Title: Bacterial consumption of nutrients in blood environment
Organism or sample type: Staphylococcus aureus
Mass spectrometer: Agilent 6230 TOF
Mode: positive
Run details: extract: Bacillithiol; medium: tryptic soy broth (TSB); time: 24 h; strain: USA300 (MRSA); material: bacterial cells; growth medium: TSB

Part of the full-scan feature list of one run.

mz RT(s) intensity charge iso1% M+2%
399.121 534 1.2e5 1 23 12
98.996 534 1.0e5 - - -
177.131 534 1.0e5 - - -
277.061 534 1.0e5 - - -
79.983 535 1.4e6 1 3 8
156.037 537 4.0e6 1 7 8
346.210 538 6.4e4 1 18 -
122.917 538 6.4e4 - - -
224.036 543 6.1e4 - - -
273.129 544 5.5e6 1 12 9
341.117 544 9.4e4 1 13 10
247.244 544 5.5e4 - - -
458.195 545 1.1e5 1 20 12
390.208 546 3.1e5 1 18 10
575.272 547 7.4e4 1 24 12
507.286 548 1.1e6 1 23 11
352.252 552 1.7e6 1 19 3
469.330 552 7.0e5 1 23 4
725.466 552 1.1e5 1 35 9
586.408 552 1.0e5 1 30 6
235.171 553 5.5e6 1 12 2
491.313 553 3.9e6 1 23 4
676.376 555 6.7e4 1 32 8
559.299 557 1.2e5 1 24 5
118.087 558 1.4e7 1 7 1
374.234 558 9.6e5 1 17 3
58.066 558 6.3e4 - - -
442.221 559 1.1e5 1 19 4
219.212 559 6.2e4 1 14 -
325.142 560 1.0e5 1 13 -
191.180 561 1.6e5 1 12 -
208.061 561 8.8e4 1 8 -
257.154 562 9.0e6 1 12 1
79.990 567 2.5e5 1 3 8
97.005 567 2.4e5 1 4 7
138.045 567 8.4e4 - - -
102.127 570 2.8e5 - - -
283.169 571 2.2e5 1 15 4
241.160 571 1.7e5 1 17 -
144.104 571 1.1e5 1 9 -
166.088 573 1.0e5 1 11 -
177.139 574 2.4e5 - - -
80.049 574 7.4e4 - - -
367.245 576 2.5e5 - - -
400.185 577 1.0e5 1 19 6
371.248 578 1.0e5 1 22 4
283.093 579 5.7e4 - - -
140.070 582 2.8e6 1 6 1
198.115 582 4.4e5 1 10 -
101.074 582 7.7e4 - - -
181.099 583 6.3e5 - - -
182.106 583 5.7e4 - - -
378.177 584 6.2e4 - - -
499.194 588 1.0e5 1 22 14
477.212 588 9.4e4 1 23 15
240.115 588 8.4e4 - - -
319.137 589 1.0e5 - - -
75.099 589 6.3e4 - - -
115.123 589 5.6e4 - - -
134.119 590 8.6e4 - - -
368.248 590 6.5e4 1 18 -
521.175 590 6.1e4 1 22 13
295.145 591 6.4e4 1 19 -
261.095 592 2.7e5 - - -
302.122 592 1.4e5 1 14 6
374.187 592 1.1e5 1 20 -
353.230 593 7.7e4 1 27 -
130.160 599 3.6e5 1 11 -
74.097 600 1.2e6 - - -
256.174 601 5.7e4 - - -
196.110 603 5.9e4 - - -
263.108 606 7.1e4 - - -
381.193 608 1.5e5 1 19 -
183.084 609 5.9e4 - - -
205.065 611 1.1e5 - - -
732.643 613 3.7e5 1 53 14
131.118 614 8.9e4 - - -
208.111 614 6.0e4 - - -
340.130 617 1.2e5 - - -
713.599 619 2.6e5 1 51 13
830.676 619 1.8e5 1 56 17
246.092 619 9.8e4 - - -
691.618 620 6.4e5 1 51 13
808.694 620 1.3e5 1 61 18
247.173 620 9.8e4 1 18 -
383.154 621 1.8e5 - - -
664.582 622 2.4e5 1 46 12
439.199 622 1.2e5 - - -
623.556 624 1.2e5 1 47 12
152.120 627 2.0e5 1 11 -
147.111 629 7.8e4 - - -
477.452 630 5.9e4 1 41 8
221.191 634 2.4e5 1 12 2
445.313 637 8.9e4 - - -
243.190 638 2.3e6 1 12 34
58.065 638 6.3e4 - - -
104.107 639 2.4e7 1 8 -
207.211 639 4.6e5 1 12 1
60.080 642 2.1e5 1 4 -
321.207 646 1.2e5 1 15 3
391.177 654 2.1e5 1 21 -
231.176 658 3.2e5 1 13 2
247.172 658 1.6e5 1 15 -
253.158 658 1.4e5 1 16 -
223.080 660 9.5e4 - - -
268.108 661 3.7e5 1 12 2
462.214 661 2.7e5 1 23 4
368.186 661 1.4e5 1 19 -
368.248 661 6.5e4 1 19 -
353.161 664 6.0e4 1 18 -
140.073 665 6.0e5 - - -
181.103 665 1.5e5 - - -
198.117 666 8.3e4 - - -
132.004 666 7.9e4 - - -
190.049 666 7.8e4 - - -
367.245 667 2.1e5 - - -
339.146 667 9.1e4 - - -
291.137 668 6.7e4 - - -
173.033 668 5.6e4 - - -
131.118 669 1.4e5 - - -
90.976 669 1.3e5 - - -
310.157 669 7.5e4 - - -
473.348 671 6.3e4 2 54 -
325.130 673 2.0e5 1 18 -
304.157 675 1.6e5 1 23 5
230.191 675 1.3e5 - - -
397.188 676 2.5e5 1 18 4
318.173 678 2.7e5 - - -
367.178 680 5.5e4 - - -
80.049 685 6.6e4 - - -
424.199 687 6.1e5 1 18 3
142.135 690 1.4e5 - - -
495.235 690 1.1e5 1 25 6
283.077 691 1.2e5 - - -
735.407 693 2.0e5 1 41 11
713.425 693 1.3e5 1 40 10
198.163 694 6.5e4 - - -
156.079 697 1.9e6 1 8 -
178.062 697 3.8e5 - - -
394.184 697 7.3e4 1 22 -
246.150 698 5.9e4 - - -
149.130 700 2.0e5 - - -
555.370 701 7.6e4 1 33 8
278.196 701 6.8e4 2 31 -
175.123 702 1.5e6 1 8 -
260.167 702 1.7e5 - - -
282.149 702 6.7e4 - - -
292.205 702 6.1e4 - - -
133.098 703 4.1e6 - - -
116.071 703 4.4e5 - - -
200.180 703 3.7e5 1 12 1
371.203 703 1.9e5 1 17 -
70.065 703 1.8e5 1 6 -
155.079 703 1.4e5 - - -
115.086 703 7.6e4 - - -
385.219 707 3.7e5 1 18 7
229.160 707 2.2e5 1 16 -
169.096 707 1.5e5 1 7 -
315.206 707 6.2e4 - - -
191.081 707 5.8e4 - - -
147.115 708 8.3e6 1 8 -
296.123 708 8.0e5 1 13 6
130.087 708 4.1e5 - - -
84.081 708 3.5e5 - - -
174.127 710 3.4e6 1 9 1
258.116 710 6.2e5 - - -
280.099 711 1.0e6 1 10 2
196.110 711 2.0e5 - - -
111.022 713 1.7e5 - - -
90.507 713 1.2e5 - - -
131.535 713 1.0e5 - - -
102.553 713 7.9e4 - - -
185.070 713 6.9e4 1 23 19
112.018 713 6.5e4 - - -
196.185 714 2.1e5 - - -
111.058 714 1.8e5 - - -
119.567 714 1.6e5 - - -
90.547 714 1.1e5 - - -
99.052 714 9.5e4 - - -
128.075 714 7.1e4 - - -
188.144 717 3.9e6 1 10 1
599.395 717 2.2e5 1 35 8
300.206 717 8.2e4 2 34 -
240.213 718 1.7e5 1 18 -
226.196 720 1.1e5 1 16 -
110.020 722 7.9e4 - - -
128.069 722 6.3e4 - - -
107.044 725 4.6e5 - - -
78.023 725 4.0e5 1 2 -
127.558 725 3.8e5 - - -
148.073 725 3.6e5 - - -
156.580 725 3.2e5 2 19 -
136.066 725 2.8e5 1 4 -
259.092 725 2.3e5 1 14 -
98.536 725 2.3e5 - - -
119.050 725 2.2e5 - - -
139.564 725 2.1e5 - - -
115.087 725 2.0e5 - - -
201.048 725 1.7e5 1 11 -
210.126 725 1.6e5 1 12 -
